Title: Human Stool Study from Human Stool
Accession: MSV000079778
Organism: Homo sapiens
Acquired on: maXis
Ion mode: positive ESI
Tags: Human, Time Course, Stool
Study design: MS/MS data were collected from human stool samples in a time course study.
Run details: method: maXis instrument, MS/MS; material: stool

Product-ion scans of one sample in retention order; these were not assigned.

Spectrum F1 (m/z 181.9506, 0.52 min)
136.0770; 100.00 / 119.0502; 97.02 / 123.0449; 68.46 / 95.0469; 50.78 / 134.0971; 50.44 / 137.0791; 48.00 / 119.0720; 47.63 / 91.0546; 46.75 / 110.0710; 44.14 / 118.0655; 43.09 / 148.0374; 40.99 / 107.0489; 39.40 / 138.1014; 39.40 / 180.1058; 38.70 / 97.9674; 34.16 / 103.0555; 33.45 / 123.0682; 26.61 / 166.0925; 25.05

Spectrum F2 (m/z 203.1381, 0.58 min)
158.0902; 100.00 / 107.0726; 74.85 / 134.0626; 67.68 / 144.0804; 66.85 / 158.1102; 49.17 / 146.0984; 40.06 / 186.0939; 40.06 / 132.1006; 38.40 / 114.0641; 35.08 / 147.0657; 34.81 / 135.0682; 34.25 / 103.0539; 31.76 / 187.0962; 30.93 / 107.0506; 30.10 / 108.0741; 30.10 / 115.0530; 29.27 / 140.0704; 28.74 / 174.0918; 28.74

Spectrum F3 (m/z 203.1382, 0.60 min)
107.0722; 100.00 / 144.0787; 83.06 / 186.0899; 81.25 / 158.0971; 75.68 / 134.0600; 55.37 / 161.0710; 49.85 / 174.0887; 48.32 / 186.0585; 40.92 / 160.0738; 39.38 / 132.0794; 38.16 / 187.0891; 38.16 / 135.0665; 36.01 / 103.0543; 35.69 / 130.0652; 34.77 / 176.1098; 33.23 / 122.0585; 32.93 / 92.0492; 32.01 / 138.0527; 32.01

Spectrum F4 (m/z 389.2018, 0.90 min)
387.1972; 100.00 / 132.1024; 58.54 / 201.1212; 56.01 / 163.0363; 54.98 / 387.2692; 50.93 / 240.1032; 47.36 / 243.1310; 42.50 / 212.1064; 41.24 / 129.0679; 40.60 / 159.0748; 40.16 / 271.1759; 38.89 / 224.0861; 37.84 / 140.0728; 36.35 / 152.0703; 35.94 / 129.1034; 35.72 / 342.1711; 35.08 / 231.1041; 34.47 / 175.1128; 33.62

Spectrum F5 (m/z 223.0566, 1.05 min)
120.0804; 100.00 / 186.0878; 86.57 / 185.0815; 65.77 / 108.0698; 55.71 / 159.0776; 24.83 / 161.0634; 21.90 / 107.0608; 19.37 / 162.0521; 18.07 / 109.0697; 17.46 / 221.0573; 16.25 / 131.0518; 15.75 / 169.0639; 13.12 / 134.0583; 12.01 / 106.0655; 11.91 / 223.0536; 11.91 / 161.0810; 11.10 / 187.0902; 11.00 / 121.0818; 10.19

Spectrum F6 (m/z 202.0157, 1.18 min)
118.0650; 100.00 / 143.0722; 56.93 / 146.0598; 52.59 / 142.0657; 45.68 / 130.0649; 44.78 / 144.0810; 42.60 / 115.0553; 41.50 / 132.0812; 22.44 / 160.9866; 20.89 / 170.0607; 17.90 / 178.9973; 17.71 / 96.9729; 17.26 / 170.9831; 17.26 / 155.0564; 15.26 / 188.0697; 13.26 / 159.0899; 12.26 / 117.0573; 12.17 / 145.0617; 11.81

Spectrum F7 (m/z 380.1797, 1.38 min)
120.0801; 100.00 / 136.0734; 62.74 / 378.1215; 42.33 / 138.0557; 36.33 / 217.1392; 35.01 / 317.1197; 33.89 / 362.1221; 33.52 / 223.1542; 33.15 / 178.1330; 31.84 / 360.1067; 31.64 / 160.0754; 31.47 / 277.9713; 28.66 / 234.0759; 27.91 / 335.1575; 26.22 / 378.1659; 24.16 / 173.1286; 23.60 / 230.0792; 22.47 / 184.0941; 21.91

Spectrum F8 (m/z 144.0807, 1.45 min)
115.0538; 100.00 / 144.0787; 86.64 / 117.0581; 45.92 / 127.0543; 24.32 / 142.0657; 20.81 / 126.0481; 16.78 / 116.0601; 14.18 / 102.0467; 13.79 / 129.0586; 12.22 / 118.0699; 11.06 / 118.0945; 9.89 / 119.0663; 8.71 / 81.9269; 8.06 / 126.0256; 8.06 / 89.0394; 7.67 / 91.0557; 7.55 / 104.0470; 7.55 / 114.0429; 7.55

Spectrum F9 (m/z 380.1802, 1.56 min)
120.0804; 100.00 / 136.0741; 84.77 / 378.1169; 54.44 / 202.0867; 40.97 / 378.1786; 38.13 / 163.0344; 36.60 / 189.0803; 35.94 / 199.0674; 34.64 / 333.1034; 34.64 / 212.0705; 33.54 / 201.1177; 32.69 / 171.0710; 32.47 / 190.0792; 32.03 / 362.1556; 30.27 / 186.1147; 26.37 / 224.0943; 25.71 / 287.1103; 25.27 / 233.0963; 24.84

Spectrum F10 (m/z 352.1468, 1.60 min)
136.0749; 100.00 / 224.0866; 40.60 / 285.0285; 39.09 / 120.0811; 37.11 / 350.1529; 36.25 / 119.0476; 30.79 / 267.0166; 28.39 / 177.0554; 27.51 / 233.1261; 27.51 / 141.0601; 25.98 / 152.0724; 25.98 / 211.0904; 25.98 / 134.0564; 24.23 / 283.0081; 24.23 / 311.1494; 23.80 / 239.0416; 23.14 / 300.1102; 21.84 / 157.0650; 21.62

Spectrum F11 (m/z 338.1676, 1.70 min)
136.0755; 100.00 / 120.0779; 42.09 / 188.0699; 40.16 / 110.0701; 33.33 / 193.0952; 32.06 / 210.0855; 29.91 / 163.0892; 29.49 / 199.0872; 26.07 / 167.0734; 25.22 / 174.0596; 23.93 / 230.0660; 23.93 / 180.0748; 23.72 / 213.0185; 23.29 / 231.1106; 23.29 / 124.0714; 22.64 / 165.0504; 21.79 / 135.0952; 21.58 / 164.0733; 21.58

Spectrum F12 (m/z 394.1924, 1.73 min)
120.0803; 100.00 / 136.0763; 45.61 / 138.0944; 44.92 / 198.1165; 40.31 / 267.0173; 37.67 / 285.0258; 36.79 / 166.0872; 35.25 / 219.1491; 31.93 / 378.2327; 30.40 / 159.0880; 29.96 / 233.1646; 27.98 / 329.1773; 27.54 / 232.1208; 26.66 / 201.0459; 26.00 / 150.0541; 25.12 / 307.1302; 25.12 / 194.1285; 24.45 / 392.1642; 24.45

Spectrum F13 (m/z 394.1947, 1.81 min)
120.0798; 100.00 / 136.0733; 55.76 / 166.0845; 31.98 / 126.0543; 26.39 / 392.1489; 26.10 / 233.0933; 25.46 / 140.0681; 22.99 / 220.1167; 19.73 / 102.0579; 19.57 / 329.1735; 19.10 / 253.0801; 18.95 / 224.0844; 18.63 / 244.1125; 18.16 / 285.0340; 18.16 / 110.0989; 18.02 / 160.0781; 17.70 / 173.0957; 17.70 / 179.0766; 17.70

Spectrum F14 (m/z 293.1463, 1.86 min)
120.0801; 100.00 / 146.0615; 75.34 / 136.0746; 74.66 / 188.0700; 66.16 / 139.0391; 55.22 / 103.0544; 37.55 / 132.0779; 35.38 / 203.0797; 33.18 / 135.0587; 32.32 / 119.0484; 29.69 / 167.0809; 29.47 / 230.0793; 28.39 / 191.1176; 28.17 / 165.1015; 27.95 / 131.9757; 27.08 / 149.1057; 26.64 / 189.0685; 26.42 / 190.0974; 26.42

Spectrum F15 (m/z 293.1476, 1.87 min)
188.0700; 100.00 / 136.0749; 76.22 / 167.0822; 73.78 / 189.0729; 73.78 / 120.0793; 57.76 / 139.0368; 49.46 / 164.0700; 48.39 / 146.0617; 42.24 / 191.1157; 41.97 / 114.0550; 40.11 / 150.0939; 32.62 / 161.0694; 32.35 / 166.0887; 32.35 / 201.0490; 30.49 / 191.0905; 29.96 / 250.1052; 29.69 / 200.0645; 29.15 / 165.0926; 28.08

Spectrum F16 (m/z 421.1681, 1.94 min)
421.1645; 100.00 / 166.0890; 28.03 / 167.0807; 26.29 / 136.0629; 25.90 / 355.1968; 23.61 / 144.0766; 23.03 / 258.1175; 22.27 / 357.2099; 22.27 / 270.0654; 21.69 / 150.0544; 21.12 / 377.1663; 20.35 / 282.1168; 19.96 / 419.1374; 19.78 / 172.0718; 19.58 / 182.0841; 19.38 / 243.1085; 19.19 / 174.0891; 19.01 / 228.0637; 19.01

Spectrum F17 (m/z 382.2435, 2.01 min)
110.0714; 100.00 / 223.1542; 74.51 / 178.1325; 48.32 / 318.1353; 33.64 / 207.0791; 29.81 / 290.0984; 29.81 / 177.0536; 28.37 / 147.0467; 27.88 / 191.0833; 27.88 / 344.1512; 27.39 / 187.0770; 26.68 / 217.1004; 26.68 / 273.1184; 26.68 / 151.0430; 26.20 / 279.0851; 25.73 / 257.0646; 25.24 / 236.0921; 25.00 / 287.1547; 24.52

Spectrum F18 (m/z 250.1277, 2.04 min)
250.1289; 100.00 / 232.1188; 33.96 / 177.0986; 32.69 / 149.0794; 28.91 / 110.0704; 26.86 / 129.1006; 26.86 / 205.1298; 26.71 / 120.0787; 26.39 / 176.0917; 26.07 / 204.1220; 24.01 / 189.1080; 22.75 / 149.0564; 19.75 / 130.0649; 19.43 / 121.0751; 18.80 / 190.1063; 18.48 / 190.1259; 18.32 / 148.0807; 18.01 / 233.1189; 17.07

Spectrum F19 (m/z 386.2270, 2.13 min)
386.2234; 100.00 / 340.2241; 46.88 / 110.0694; 39.58 / 231.1137; 36.18 / 156.0761; 34.57 / 384.1571; 31.20 / 187.1030; 25.49 / 151.0433; 22.64 / 252.1166; 22.46 / 274.1159; 20.68 / 134.0933; 20.14 / 207.0539; 19.79 / 143.1174; 19.60 / 341.2054; 19.43 / 201.0739; 19.25 / 205.0883; 19.07 / 168.1104; 18.71 / 109.0692; 18.54

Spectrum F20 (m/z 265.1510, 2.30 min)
120.0789; 100.00 / 121.0853; 17.40 / 110.0688; 15.22 / 220.1267; 13.66 / 176.0701; 13.56 / 107.0508; 13.24 / 131.0513; 12.52 / 149.0558; 12.11 / 163.0824; 11.60 / 167.0833; 11.18 / 166.0829; 10.87 / 140.0697; 10.66 / 170.0649; 10.66 / 184.0649; 10.66 / 265.1514; 10.66 / 246.1080; 10.25 / 136.0738; 9.94 / 188.0552; 9.94

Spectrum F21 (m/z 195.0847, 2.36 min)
138.0648; 100.00 / 195.0848; 38.16 / 110.0698; 27.10 / 107.0492; 11.77 / 135.0417; 11.20 / 122.0747; 9.66 / 139.0654; 8.69 / 141.0732; 7.71 / 136.0491; 7.46 / 124.0859; 6.82 / 108.0713; 6.65 / 138.1352; 6.33 / 46.9886; 6.25 / 172.1567; 6.09 / 108.0523; 6.01 / 138.0254; 6.01 / 123.0416; 5.93 / 168.0773; 5.60

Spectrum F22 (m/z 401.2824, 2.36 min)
225.1654; 100.00 / 401.2818; 83.35 / 231.1099; 39.65 / 384.2548; 32.86 / 158.0954; 32.71 / 136.0721; 31.18 / 183.1451; 30.10 / 110.0707; 27.93 / 227.0800; 27.47 / 399.1552; 26.54 / 184.0715; 26.39 / 385.2560; 26.25 / 112.0846; 25.61 / 157.1056; 25.61 / 245.1842; 25.61 / 132.1004; 23.46 / 288.2026; 23.14 / 140.0763; 22.53

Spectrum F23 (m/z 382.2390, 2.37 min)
110.0699; 100.00 / 223.1537; 43.09 / 251.1487; 30.22 / 178.1326; 22.39 / 181.0491; 17.35 / 153.0553; 15.21 / 139.0387; 14.65 / 245.1783; 13.90 / 136.0721; 13.71 / 111.0749; 12.60 / 200.0667; 12.41 / 186.0919; 12.13 / 280.1244; 12.04 / 122.0262; 11.94 / 321.1027; 11.57 / 193.1019; 11.38 / 209.1158; 11.29 / 237.1040; 11.29

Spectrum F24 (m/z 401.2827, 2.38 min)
401.2879; 100.00 / 225.1669; 53.37 / 136.0751; 49.29 / 288.1948; 45.70 / 112.0857; 35.52 / 271.1729; 30.83 / 150.0509; 28.17 / 231.1128; 27.22 / 183.1485; 26.93 / 245.1815; 25.51 / 140.0806; 24.88 / 214.0789; 22.85 / 187.0799; 22.53 / 158.0921; 22.22 / 175.1101; 21.59 / 253.1533; 21.44 / 169.0929; 20.97 / 215.1366; 20.97

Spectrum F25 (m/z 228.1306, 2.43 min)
158.0945; 100.00 / 143.0713; 71.34 / 168.0777; 36.43 / 154.0632; 23.30 / 130.0629; 22.75 / 156.0787; 15.00 / 118.0631; 12.39 / 146.0580; 12.37 / 144.0794; 11.33 / 157.0862; 11.33 / 167.0718; 8.54 / 141.0675; 7.43 / 214.0812; 6.86 / 117.0754; 5.85 / 169.0842; 5.63 / 129.0681; 5.13 / 188.0680; 5.06 / 142.0638; 4.93

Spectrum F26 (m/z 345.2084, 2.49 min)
141.1009; 100.00 / 200.1352; 80.91 / 186.1212; 75.39 / 155.1158; 56.74 / 201.1197; 45.41 / 183.1101; 38.75 / 187.1071; 38.48 / 325.1574; 31.96 / 311.1508; 31.54 / 127.0842; 31.40 / 169.0946; 30.42 / 265.1503; 29.42 / 132.1011; 24.76 / 237.0983; 24.33 / 231.1670; 23.34 / 156.0999; 23.06 / 269.1219; 22.07 / 142.0938; 21.92

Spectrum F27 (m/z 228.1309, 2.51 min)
158.0949; 100.00 / 143.0711; 46.19 / 168.0783; 44.53 / 130.0626; 31.27 / 158.0238; 29.83 / 154.0635; 24.41 / 146.0576; 19.07 / 212.0324; 17.41 / 156.0805; 16.36 / 144.0789; 15.15 / 107.0477; 13.87 / 157.0867; 12.59 / 118.0614; 8.67 / 188.0700; 8.59 / 117.0564; 8.51 / 131.0822; 8.29 / 214.0809; 8.29 / 167.0682; 7.54

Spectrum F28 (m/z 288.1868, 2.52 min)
129.0999; 100.00 / 143.1164; 66.70 / 130.0833; 17.31 / 130.1035; 16.69 / 230.0790; 15.45 / 116.0741; 13.92 / 244.0932; 13.68 / 226.0796; 11.82 / 272.0911; 11.44 / 150.0841; 10.59 / 110.0734; 9.97 / 156.0737; 9.66 / 223.0874; 9.66 / 144.0786; 9.43 / 159.0860; 9.27 / 180.9960; 9.27 / 184.0767; 9.12 / 214.1104; 9.12

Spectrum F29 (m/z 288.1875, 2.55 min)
129.1001; 100.00 / 230.0763; 34.74 / 120.0804; 22.08 / 132.0804; 21.66 / 130.0608; 21.52 / 188.0685; 21.37 / 143.1152; 20.96 / 228.0570; 19.69 / 286.1024; 18.57 / 156.0786; 17.72 / 116.0686; 17.44 / 228.0872; 17.44 / 174.0513; 17.30 / 168.0803; 17.16 / 180.0302; 17.02 / 131.0646; 16.46 / 221.1316; 16.32 / 270.0912; 16.17

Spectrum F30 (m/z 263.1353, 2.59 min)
120.0802; 100.00 / 135.0888; 50.68 / 175.0781; 29.66 / 263.1383; 24.10 / 130.0630; 23.95 / 155.0766; 21.58 / 103.0556; 19.49 / 119.0498; 18.38 / 121.0850; 18.25 / 188.0688; 17.27 / 244.0895; 16.86 / 181.0956; 16.58 / 132.0421; 16.02 / 139.0371; 16.02 / 147.0449; 15.88 / 148.0667; 15.04 / 164.1081; 14.90 / 163.0338; 13.79

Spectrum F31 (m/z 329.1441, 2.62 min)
120.0793; 100.00 / 215.1339; 21.84 / 116.0687; 21.59 / 110.0685; 15.77 / 136.0737; 11.87 / 165.0529; 11.87 / 327.1463; 11.24 / 119.0497; 11.08 / 156.0480; 11.08 / 184.0457; 11.00 / 133.0282; 10.04 / 141.0660; 9.96 / 103.0544; 9.72 / 267.1134; 9.72 / 179.0879; 9.64 / 108.0423; 9.56 / 229.1545; 9.56 / 123.0366; 9.24

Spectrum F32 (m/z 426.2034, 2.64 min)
244.1633; 100.00 / 129.1012; 54.93 / 136.0742; 45.92 / 234.0698; 33.84 / 217.0781; 30.20 / 237.1220; 30.05 / 139.0419; 26.68 / 110.0655; 26.42 / 147.1123; 23.45 / 176.0698; 23.03 / 213.0840; 22.61 / 127.0816; 22.47 / 150.0554; 21.91 / 245.1681; 21.07 / 227.1479; 19.80 / 295.0877; 19.80 / 245.0712; 19.38 / 230.0799; 19.10

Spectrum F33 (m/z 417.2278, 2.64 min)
136.0734; 100.00 / 201.1178; 90.87 / 171.1084; 72.36 / 110.0719; 71.63 / 181.0478; 62.01 / 132.0992; 60.84 / 175.1137; 59.13 / 258.1491; 51.90 / 415.1431; 50.98 / 159.0771; 48.07 / 143.1143; 47.83 / 300.0980; 43.26 / 402.1574; 42.07 / 202.0863; 40.62 / 102.0534; 40.14 / 129.0992; 39.43 / 158.0959; 39.18 / 189.1192; 38.70

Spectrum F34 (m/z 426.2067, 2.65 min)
244.1608; 100.00 / 136.0743; 71.00 / 217.0781; 45.29 / 147.1116; 41.02 / 181.0561; 38.77 / 237.1214; 36.62 / 129.1015; 34.03 / 130.0847; 27.54 / 218.0820; 25.95 / 215.1353; 24.50 / 265.1134; 21.12 / 272.1606; 20.00 / 226.1523; 19.89 / 236.1454; 19.56 / 199.0699; 19.32 / 424.1825; 19.10 / 127.0852; 17.75 / 287.1586; 16.52

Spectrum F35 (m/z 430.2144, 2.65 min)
143.1153; 100.00 / 234.0764; 84.47 / 201.1182; 70.75 / 386.1716; 62.11 / 102.0548; 56.98 / 428.1790; 56.74 / 307.1157; 55.47 / 120.0807; 54.69 / 171.1117; 50.63 / 313.2256; 50.63 / 185.1627; 50.39 / 228.1331; 45.56 / 216.0959; 44.02 / 129.1019; 40.97 / 412.1786; 40.97 / 211.1043; 40.21 / 229.1162; 38.94 / 243.1351; 38.94

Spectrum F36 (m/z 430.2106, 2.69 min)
215.1359; 100.00 / 143.1166; 89.89 / 228.1325; 76.86 / 129.1001; 72.66 / 203.1368; 67.72 / 130.0636; 58.64 / 428.1646; 57.37 / 171.1102; 56.64 / 386.1781; 52.44 / 234.0744; 49.02 / 229.1153; 47.05 / 201.1171; 46.07 / 169.0943; 45.80 / 185.0515; 43.60 / 130.0484; 42.36 / 144.1024; 41.63 / 213.1562; 40.89 / 240.0986; 39.40

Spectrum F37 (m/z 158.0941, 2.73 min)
143.0709; 100.00 / 115.0536; 25.15 / 142.0621; 22.24 / 130.0678; 18.09 / 144.0722; 15.38 / 117.0565; 13.72 / 158.0950; 12.27 / 156.0767; 9.67 / 106.0626; 7.28 / 116.0539; 7.17 / 154.0655; 7.17 / 108.8981; 6.86 / 107.0516; 6.76 / 106.9899; 6.65 / 131.0679; 6.55 / 97.0124; 6.13 / 146.0601; 6.13 / 152.0564; 6.03

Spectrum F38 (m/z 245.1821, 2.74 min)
167.0697; 100.00 / 182.0941; 92.77 / 168.0777; 64.16 / 197.0690; 59.57 / 183.1006; 58.01 / 215.0817; 56.93 / 172.1100; 48.85 / 157.0865; 41.48 / 170.0583; 39.72 / 170.0904; 35.33 / 103.0532; 34.62 / 144.0805; 32.52 / 228.0963; 32.15 / 131.0480; 29.88 / 199.0859; 27.08 / 143.0685; 22.85 / 115.0512; 22.67 / 130.0680; 21.79

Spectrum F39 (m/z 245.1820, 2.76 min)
182.0932; 100.00 / 167.0709; 84.96 / 168.0783; 84.81 / 103.0523; 61.57 / 172.1083; 51.90 / 96.0436; 31.71 / 157.0882; 31.57 / 215.0792; 31.27 / 197.0684; 28.52 / 130.0651; 25.00 / 173.1074; 24.85 / 144.0776; 24.71 / 170.0869; 24.56 / 156.0777; 23.83 / 171.0961; 23.83 / 183.0980; 20.76 / 170.0582; 20.62 / 131.0482; 20.03

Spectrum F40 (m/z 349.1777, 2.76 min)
349.1786; 100.00 / 136.0714; 15.61 / 110.0694; 15.43 / 237.1354; 14.76 / 221.0667; 9.65 / 301.1109; 9.53 / 164.1140; 8.45 / 235.1051; 8.07 / 220.1033; 7.66 / 283.1015; 7.51 / 265.0927; 6.98 / 165.0482; 6.65 / 195.0872; 6.42 / 167.0829; 6.30 / 211.0804; 6.04 / 222.1397; 6.04 / 311.0934; 6.01 / 157.0636; 5.86

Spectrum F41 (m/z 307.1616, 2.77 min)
129.0996; 100.00 / 307.1615; 68.85 / 165.0339; 53.17 / 110.0712; 47.27 / 205.0480; 45.24 / 216.0601; 42.94 / 271.0995; 37.28 / 213.0383; 36.13 / 165.0574; 35.01 / 305.1511; 34.55 / 263.1327; 34.08 / 120.0811; 33.64 / 159.0897; 32.28 / 116.0685; 31.59 / 133.0827; 31.59 / 206.0602; 31.59 / 177.0531; 30.91 / 229.0500; 30.69

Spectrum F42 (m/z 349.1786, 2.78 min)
349.1795; 100.00 / 311.1013; 12.32 / 143.1144; 12.11 / 136.0753; 11.22 / 329.1093; 10.86 / 129.1002; 9.31 / 120.0792; 8.56 / 219.0848; 7.76 / 182.0811; 7.67 / 193.0734; 7.67 / 110.0697; 7.31 / 211.0815; 7.22 / 265.0982; 6.23 / 134.0599; 6.15 / 301.1241; 5.88 / 180.0756; 5.82 / 222.0734; 5.70 / 185.1014; 5.67

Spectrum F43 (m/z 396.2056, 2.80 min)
187.1399; 100.00 / 136.0737; 51.90 / 110.0697; 39.14 / 352.1774; 38.48 / 129.0983; 30.35 / 206.0786; 29.52 / 118.0640; 28.20 / 151.0783; 26.03 / 179.1185; 25.88 / 381.1443; 25.37 / 135.0892; 24.21 / 187.1131; 23.72 / 227.1150; 23.55 / 116.0668; 23.39 / 180.0598; 22.22 / 260.1237; 22.06 / 190.0930; 21.89 / 205.0457; 21.89

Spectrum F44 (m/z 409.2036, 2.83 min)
120.0794; 100.00 / 233.1608; 38.60 / 136.0740; 30.15 / 101.0693; 29.57 / 110.0689; 26.54 / 200.1349; 25.93 / 129.1015; 24.98 / 188.0712; 24.49 / 313.1132; 22.31 / 183.0737; 21.47 / 183.1089; 21.11 / 141.1004; 19.90 / 228.1272; 19.18 / 141.0601; 18.82 / 148.0610; 18.70 / 348.1329; 17.61 / 391.1399; 16.41 / 363.1519; 16.28

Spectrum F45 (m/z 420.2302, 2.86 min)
110.0702; 100.00 / 364.1231; 73.44 / 129.0995; 61.47 / 209.1375; 59.62 / 136.0748; 58.11 / 382.1314; 37.40 / 173.0903; 36.52 / 253.0886; 35.91 / 225.0973; 35.28 / 277.1501; 34.28 / 365.1247; 30.79 / 158.0943; 28.05 / 336.1292; 27.69 / 318.1098; 26.56 / 120.0790; 26.20 / 188.0668; 26.20 / 166.0604; 25.68 / 202.0857; 24.06

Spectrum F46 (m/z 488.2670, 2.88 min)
243.1295; 100.00 / 187.1037; 79.44 / 200.1362; 65.87 / 228.1283; 63.82 / 129.1016; 63.04 / 230.1048; 61.18 / 215.1377; 57.57 / 155.1153; 56.49 / 183.1089; 51.03 / 258.1023; 45.83 / 197.1237; 42.46 / 212.1090; 42.46 / 240.0951; 42.46 / 116.0704; 41.67 / 244.0889; 40.89 / 132.1024; 40.62 / 130.0792; 40.36 / 486.2147; 39.84

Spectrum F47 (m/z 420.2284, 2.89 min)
129.1003; 100.00 / 136.0756; 70.26 / 188.0694; 65.77 / 110.0701; 60.40 / 120.0779; 53.71 / 231.1108; 43.85 / 253.0886; 42.94 / 173.0920; 42.07 / 141.0632; 37.57 / 364.1231; 36.91 / 222.1108; 36.69 / 231.1626; 36.69 / 236.0657; 35.79 / 336.1248; 34.67 / 382.1270; 34.67 / 244.1137; 34.23 / 240.0675; 33.79 / 360.1686; 33.54

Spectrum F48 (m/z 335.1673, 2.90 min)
202.0928; 100.00 / 220.1048; 59.28 / 150.0654; 56.84 / 129.1009; 40.75 / 265.1235; 40.09 / 183.1104; 31.84 / 335.1643; 31.52 / 204.1112; 27.03 / 120.0795; 26.78 / 216.1307; 25.73 / 247.1163; 19.48 / 333.1422; 15.55 / 144.0440; 13.71 / 317.1467; 13.64 / 162.0639; 13.15 / 206.0774; 12.51 / 261.1222; 12.43 / 161.0970; 12.27

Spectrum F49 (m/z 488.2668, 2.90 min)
215.1363; 100.00 / 200.1370; 74.07 / 156.0745; 60.40 / 240.0959; 57.28 / 486.1765; 49.22 / 201.1163; 47.88 / 183.1086; 47.19 / 143.1158; 46.97 / 120.0794; 46.09 / 243.1308; 45.19 / 258.1014; 44.97 / 208.0884; 43.41 / 229.1157; 38.26 / 197.1280; 37.13 / 203.1030; 37.13 / 129.0646; 36.47 / 115.0828; 36.23 / 212.1011; 35.57

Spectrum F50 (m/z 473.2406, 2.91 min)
260.1921; 100.00 / 173.0888; 96.68 / 201.1193; 80.66 / 147.1103; 72.41 / 129.0999; 71.58 / 129.0644; 52.39 / 136.0741; 50.93 / 183.0723; 48.93 / 102.0539; 48.58 / 283.1381; 46.78 / 245.1080; 45.63 / 155.0792; 43.31 / 229.1143; 37.84 / 158.0953; 37.18 / 128.0652; 35.86 / 258.1046; 33.72 / 471.2167; 33.54 / 183.1097; 32.74

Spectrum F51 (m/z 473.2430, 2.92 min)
173.0902; 100.00 / 183.0733; 97.17 / 147.1099; 96.14 / 102.0547; 87.21 / 155.0781; 83.35 / 201.1211; 78.32 / 217.0824; 70.17 / 201.0874; 68.55 / 129.1016; 68.16 / 229.1150; 66.94 / 258.1053; 65.09 / 245.1103; 59.23 / 211.1019; 55.37 / 260.1958; 52.93 / 130.0838; 52.54 / 129.0659; 50.10 / 197.1253; 46.66 / 429.1865; 45.24

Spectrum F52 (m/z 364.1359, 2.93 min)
224.0899; 100.00 / 305.1551; 51.76 / 182.0784; 43.24 / 206.0775; 40.28 / 157.1310; 34.69 / 219.1443; 32.08 / 129.1018; 31.05 / 120.0780; 28.32 / 136.0731; 27.98 / 150.0582; 25.15 / 165.0723; 23.10 / 178.0824; 21.84 / 110.0703; 20.59 / 221.1265; 20.14 / 156.0733; 19.68 / 258.1069; 18.99 / 240.1257; 18.43 / 172.0735; 18.20

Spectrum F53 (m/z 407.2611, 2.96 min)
214.0462; 100.00 / 120.0798; 31.32 / 129.1021; 18.38 / 323.1961; 17.75 / 136.0758; 17.46 / 233.1640; 16.22 / 215.0507; 15.39 / 110.0694; 15.14 / 201.1226; 13.12 / 146.0578; 12.10 / 182.0872; 10.77 / 159.0926; 9.14 / 188.0695; 9.05 / 143.1169; 8.85 / 279.1636; 8.45 / 210.1127; 8.26 / 168.1008; 8.11 / 181.0922; 7.87

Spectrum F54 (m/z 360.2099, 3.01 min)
201.1193; 100.00 / 299.0497; 76.61 / 219.1477; 63.77 / 243.1308; 60.21 / 132.1011; 53.81 / 163.0356; 52.29 / 143.1172; 50.68 / 235.0732; 49.17 / 120.0832; 48.44 / 183.1104; 47.09 / 197.1271; 43.51 / 253.0838; 41.43 / 123.0423; 40.23 / 358.1670; 34.42 / 148.0775; 32.03 / 181.0577; 31.74 / 146.0578; 31.01 / 137.0190; 29.20

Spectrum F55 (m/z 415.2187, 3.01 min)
110.0714; 100.00 / 413.1669; 95.12 / 146.0569; 75.49 / 120.0787; 74.51 / 143.1185; 70.61 / 257.1331; 70.61 / 159.0767; 68.60 / 217.0773; 63.38 / 185.1046; 60.11 / 129.1020; 58.15 / 201.1226; 58.15 / 244.0879; 57.18 / 224.0929; 56.20 / 195.0934; 53.91 / 238.1473; 52.29 / 223.0907; 49.68 / 235.0757; 48.68 / 205.0892; 48.36

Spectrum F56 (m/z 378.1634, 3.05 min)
185.0905; 100.00 / 263.1376; 78.61 / 120.0789; 72.61 / 129.1010; 68.41 / 136.0727; 55.27 / 376.1742; 40.87 / 330.1304; 36.30 / 376.1285; 36.13 / 249.0895; 33.69 / 167.0824; 32.81 / 200.1254; 32.64 / 186.0917; 31.76 / 361.1738; 29.30 / 233.1654; 29.13 / 139.0898; 27.91 / 181.0420; 27.91 / 132.0821; 27.71 / 146.0604; 27.71

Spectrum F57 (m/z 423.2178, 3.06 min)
136.0754; 100.00 / 158.0951; 28.64 / 421.2028; 22.24 / 129.1008; 21.95 / 146.0572; 21.66 / 202.0826; 21.06 / 247.1026; 19.09 / 156.0779; 18.60 / 406.1731; 18.60 / 218.0887; 17.91 / 196.1124; 14.66 / 180.0569; 14.56 / 120.0784; 14.47 / 203.0732; 14.37 / 137.0555; 14.27 / 166.0891; 13.88 / 200.1414; 13.29 / 188.0711; 12.99

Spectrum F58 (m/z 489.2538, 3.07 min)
231.0962; 100.00 / 120.0816; 72.71 / 259.0892; 68.16 / 225.1234; 57.57 / 258.1075; 55.76 / 185.0884; 55.32 / 129.1001; 53.71 / 215.1379; 48.97 / 146.0586; 48.75 / 167.0821; 48.75 / 243.1319; 48.07 / 201.1181; 46.26 / 200.1354; 42.43 / 173.1278; 40.62 / 213.0818; 40.62 / 129.0655; 39.97 / 185.1281; 39.28 / 216.1363; 36.79

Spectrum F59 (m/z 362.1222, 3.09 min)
120.0773; 100.00 / 163.0368; 94.58 / 123.0425; 77.49 / 129.1015; 56.35 / 110.0701; 36.04 / 207.0753; 34.23 / 139.0408; 33.47 / 235.0705; 32.69 / 253.0860; 29.22 / 112.0748; 28.32 / 301.1178; 27.03 / 239.0673; 26.00 / 136.0734; 25.61 / 362.1216; 25.34 / 285.1174; 25.10 / 315.0945; 24.33 / 135.0436; 22.01 / 206.0817; 22.01

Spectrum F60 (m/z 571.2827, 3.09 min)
215.1330; 100.00 / 129.1003; 80.86 / 185.0902; 74.56 / 187.1045; 65.48 / 201.1205; 60.45 / 229.1160; 56.45 / 298.1500; 54.39 / 101.0731; 52.88 / 228.1304; 52.15 / 181.0504; 50.39 / 212.0985; 49.37 / 569.2130; 49.37 / 230.1150; 46.34 / 314.1743; 41.55 / 157.0971; 41.06 / 183.1144; 40.31 / 287.1198; 37.28 / 490.1686; 37.28
